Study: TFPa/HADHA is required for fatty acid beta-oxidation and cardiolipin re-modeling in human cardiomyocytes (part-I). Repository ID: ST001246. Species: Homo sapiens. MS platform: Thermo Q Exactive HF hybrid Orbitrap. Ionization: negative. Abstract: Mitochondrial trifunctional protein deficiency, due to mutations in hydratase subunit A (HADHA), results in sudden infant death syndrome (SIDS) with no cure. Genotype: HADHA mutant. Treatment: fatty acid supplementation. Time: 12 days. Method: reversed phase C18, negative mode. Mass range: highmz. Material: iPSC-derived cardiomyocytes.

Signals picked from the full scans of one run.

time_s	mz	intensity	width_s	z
340	1568.125	1.1e5	6	1
340	1594.138	7.4e4	6	-
340	1592.123	7.4e4	4	-
340	1612.172	3.6e4	6	-
340	1442.064	3.0e4	3	-
340	1379.842	2.6e4	4	1
340	1548.176	1.3e5	4	1
340	1393.856	1.1e5	4	1
340	1560.131	6.8e4	5	-
340	1618.135	2.8e4	3	1
340	1279.825	1.8e5	4	1
340	1577.125	7.1e4	3	-
340	1475.053	6.7e4	5	-
340	1532.163	4.0e4	2	1
340	1745.151	3.4e4	3	1
340	1465.092	3.0e4	3	-
340	1549.075	2.7e4	3	-
340	1456.076	2.4e4	4	1
341	1595.144	5.0e4	6	-
341	1464.121	4.2e4	2	-
341	1460.071	3.7e4	2	-
341	1600.057	3.1e4	3	1
341	1322.902	2.5e4	5	-
341	1391.096	2.2e4	3	-
341	1500.072	1.6e5	4	-
341	1397.083	1.4e5	5	1
341	1480.085	1.3e5	4	-
341	1288.062	1.3e5	5	1
341	1573.180	9.9e4	5	-
341	1561.136	7.1e4	5	-
341	1502.322	5.9e4	4	1
341	1593.130	5.9e4	4	-
341	1364.949	5.5e4	5	1
341	1250.865	5.0e4	5	-
341	1274.885	4.5e4	4	-
341	1400.093	4.0e4	3	-
341	1474.053	3.9e4	5	-
341	1284.071	3.4e4	3	-
341	1262.826	2.2e4	3	-
342	1287.075	5.7e4	3	-
342	1639.192	2.4e4	4	-
342	1501.868	6.2e4	3	-
342	1425.032	4.3e4	5	1
342	1455.075	3.3e4	2	-
342	1346.100	2.5e4	2	1
342	1501.081	1.6e5	4	-
342	1264.055	1.4e5	3	1
342	1444.115	1.4e5	3	1
342	1463.126	1.2e5	5	1
342	1586.153	1.1e5	5	1
342	1282.067	9.3e4	4	1
342	1399.090	8.2e4	5	-
342	1574.183	7.2e4	5	-
342	1249.864	4.9e4	5	-
342	1499.062	4.2e4	3	-
342	1320.083	4.0e4	3	1
342	1596.197	3.9e4	2	1
342	1481.085	3.6e4	3	-
342	1602.182	3.0e4	1	-
342	1321.895	2.9e4	5	-
342	1237.767	2.6e4	3	-
342	1323.903	2.5e4	4	-
342	1491.090	2.3e4	2	-
342	1388.965	2.2e4	3	-
342	1251.865	2.1e4	5	1
342	1366.103	2.1e4	3	1
343	1371.066	2.3e4	4	1
343	1567.164	2.5e4	2	-
343	1473.138	1.5e5	4	1
343	1601.193	3.4e4	2	-
343	1294.079	2.7e4	4	1
344	1664.224	7.9e4	3	1
344	1576.207	6.4e4	4	1
344	1363.947	6.2e4	5	-
344	1644.149	5.6e4	4	1
344	1508.102	4.6e4	4	1
344	1275.891	3.8e4	5	1
344	1481.165	2.9e4	2	-
344	1638.179	2.9e4	3	-
344	1583.165	2.9e4	5	-
344	1591.189	1.8e5	6	-
344	1570.149	1.6e5	4	1
344	1682.233	1.6e5	3	1
344	1489.142	1.5e5	4	1
344	1580.156	1.4e5	6	1
344	1640.224	7.6e4	3	-
344	1598.210	6.7e4	4	1
344	1668.220	6.1e4	4	1
344	1550.090	5.7e4	8	1
344	1745.148	3.8e4	3	-
344	1340.087	3.5e4	3	1
344	1613.177	3.1e4	7	-
344	1483.091	3.0e4	2	-
344	1650.203	2.8e4	2	1
344	1379.989	2.7e4	7	-
344	1390.967	2.7e4	4	-
344	1747.155	2.6e4	4	-
344	1646.208	2.4e4	2	1
344	1309.083	2.1e4	2	1
345	1631.206	3.9e4	4	-
345	1626.212	3.4e4	2	1
345	1592.193	7.4e4	5	1
345	1334.097	5.5e4	4	1
345	1685.227	5.2e4	4	1
345	1561.188	3.0e4	3	-
345	1627.207	2.6e4	2	-
345	1653.191	2.2e4	3	-
345	1602.208	1.8e5	3	1
345	1574.215	8.2e4	3	1
345	1641.227	6.0e4	3	-
345	1553.222	5.8e4	3	-
345	1582.166	5.3e4	6	-
345	1576.099	4.3e4	3	1
345	1424.107	3.6e4	3	1
345	1389.965	3.3e4	3	-
345	1584.183	3.3e4	4	1
345	1566.105	3.0e4	3	1
345	1856.291	2.8e4	3	-
345	1698.223	2.4e4	3	1
346	1515.158	1.4e5	6	1
346	1486.123	1.2e5	4	1
346	1548.139	1.1e5	3	-
346	1604.171	1.0e5	4	1
346	1360.113	1.0e5	4	1
346	1596.153	4.6e4	6	1
346	1670.182	4.4e4	3	1
346	1386.128	4.2e4	2	1
346	1771.164	4.1e4	2	1
346	1632.215	3.9e4	4	-
346	1601.162	3.0e4	2	-
346	1656.209	2.6e4	8	1
346	1394.095	2.3e4	3	1
346	1830.277	2.2e4	5	-
346	1885.345	2.2e4	3	-
346	1536.191	1.2e5	3	1
346	1857.292	3.1e4	4	-
347	1633.220	3.0e4	4	1
347	1858.302	2.3e4	3	1
347	1258.064	2.1e4	2	1
347	1831.278	2.7e4	5	-
347	1708.246	2.6e4	5	1
347	1614.188	1.3e5	4	1
347	1534.141	6.9e4	4	1
347	1606.170	6.7e4	7	-
347	1637.129	4.2e4	2	1
347	1279.824	3.7e4	4	1
347	1448.040	3.1e4	2	1
348	1642.236	1.1e5	4	1
348	1294.066	1.0e5	3	1
348	1276.056	6.4e4	3	1
348	1350.031	6.0e4	3	1
348	1307.094	5.7e4	5	-
348	1628.223	5.7e4	3	1
348	1319.070	4.9e4	2	-
348	1637.631	3.7e4	2	1
348	1939.343	3.3e4	2	1
348	1356.134	2.3e4	2	1
348	1370.102	2.2e4	2	1
348	1214.040	2.2e4	2	1
348	1600.229	4.8e4	3	1
348	1628.964	3.6e4	4	1
348	1632.188	3.5e4	2	-
348	1418.059	3.3e4	4	1
348	1780.261	3.1e4	2	1
348	1265.334	2.9e4	3	-
348	1584.156	2.9e4	2	1
348	1662.136	2.1e4	1	1
348	1331.818	7.3e4	3	1
348	1500.068	5.1e4	2	-
348	1209.733	3.2e4	2	-
348	1509.134	2.3e4	1	-
348	1799.788	2.2e4	3	-
348	1756.250	2.1e4	1	-
349	1265.659	2.9e4	3	-
349	1285.082	2.4e4	4	-
349	1692.251	2.2e4	2	1
349	1468.074	1.1e5	3	1
349	1398.027	3.8e4	2	1
349	1285.815	3.0e4	2	1
349	1359.854	2.2e4	3	1
349	1444.074	1.7e5	3	1
349	1630.177	4.7e4	2	1
349	1620.155	3.6e4	3	1
349	1466.058	2.8e4	2	1
349	1731.753	2.4e4	2	-
349	1283.820	2.3e4	3	1
349	1615.100	2.2e4	2	2
349	1460.106	7.7e4	3	1
349	1987.347	7.6e4	2	1
349	1516.071	6.2e4	4	1
349	1607.176	4.6e4	6	1
349	1355.107	2.5e4	1	-
350	1492.079	1.3e5	3	1
350	1562.131	1.0e5	2	1
350	1348.071	8.2e4	4	-
350	1308.085	4.3e4	3	1
350	1252.884	4.1e4	3	-
350	1833.297	3.9e4	3	1
350	1375.017	3.3e4	2	-
350	1586.118	3.2e4	2	1
